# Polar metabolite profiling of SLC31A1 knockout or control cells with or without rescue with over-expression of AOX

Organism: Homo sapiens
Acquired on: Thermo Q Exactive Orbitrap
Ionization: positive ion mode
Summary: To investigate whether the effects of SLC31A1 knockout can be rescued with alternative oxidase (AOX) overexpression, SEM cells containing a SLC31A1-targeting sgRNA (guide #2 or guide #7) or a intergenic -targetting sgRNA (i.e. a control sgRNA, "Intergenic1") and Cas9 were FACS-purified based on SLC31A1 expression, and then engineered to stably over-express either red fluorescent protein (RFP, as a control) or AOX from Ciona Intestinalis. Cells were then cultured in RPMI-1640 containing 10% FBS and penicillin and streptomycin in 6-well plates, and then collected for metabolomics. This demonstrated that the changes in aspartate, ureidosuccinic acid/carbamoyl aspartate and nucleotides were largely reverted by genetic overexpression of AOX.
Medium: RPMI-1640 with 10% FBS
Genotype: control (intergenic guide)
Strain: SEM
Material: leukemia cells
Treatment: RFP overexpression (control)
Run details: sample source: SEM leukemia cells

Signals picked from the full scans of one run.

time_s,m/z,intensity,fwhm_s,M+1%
1102,138.091,5.7e4,102,-
1102,86.060,5.5e4,19,-
1102,452.814,4.8e4,18,-
1102,452.321,4.6e4,66,-
1102,482.855,4.1e4,12,-
1102,228.232,4.1e4,60,-
1102,171.145,3.0e4,8,-
1104,80.954,2.3e5,29,-
1104,664.793,1.8e5,20,-
1104,540.795,1.7e5,21,-
1104,602.795,1.4e5,23,-
1104,646.755,1.2e5,14,-
1104,144.935,1.0e5,20,-
1104,832.755,7.7e4,18,-
1104,160.894,7.7e4,11,-
1104,346.849,7.3e4,20,-
1104,150.027,6.9e4,30,-
1104,836.698,6.8e4,11,-
1104,122.946,5.4e4,21,-
1104,195.088,4.9e4,101,-
1104,793.766,3.8e4,8,-
1104,328.881,3.7e4,26,-
1104,161.165,3.7e4,12,-
1104,266.923,3.6e4,12,-
1104,296.131,3.1e4,82,-
1104,172.097,3.0e4,62,-
1105,328.865,3.1e5,20,-
1105,202.892,2.8e5,20,-
1105,496.830,2.6e5,20,-
1105,144.922,2.6e5,18,-
1105,558.828,2.4e5,21,-
1105,580.811,1.8e5,24,-
1105,284.876,1.3e5,23,-
1105,764.744,9.7e4,18,-
1105,164.898,8.7e4,20,-
1105,770.752,8.7e4,14,-
1105,336.871,8.4e4,15,-
1105,870.708,7.8e4,15,-
1105,706.690,7.0e4,27,-
1105,135.102,4.4e4,107,-
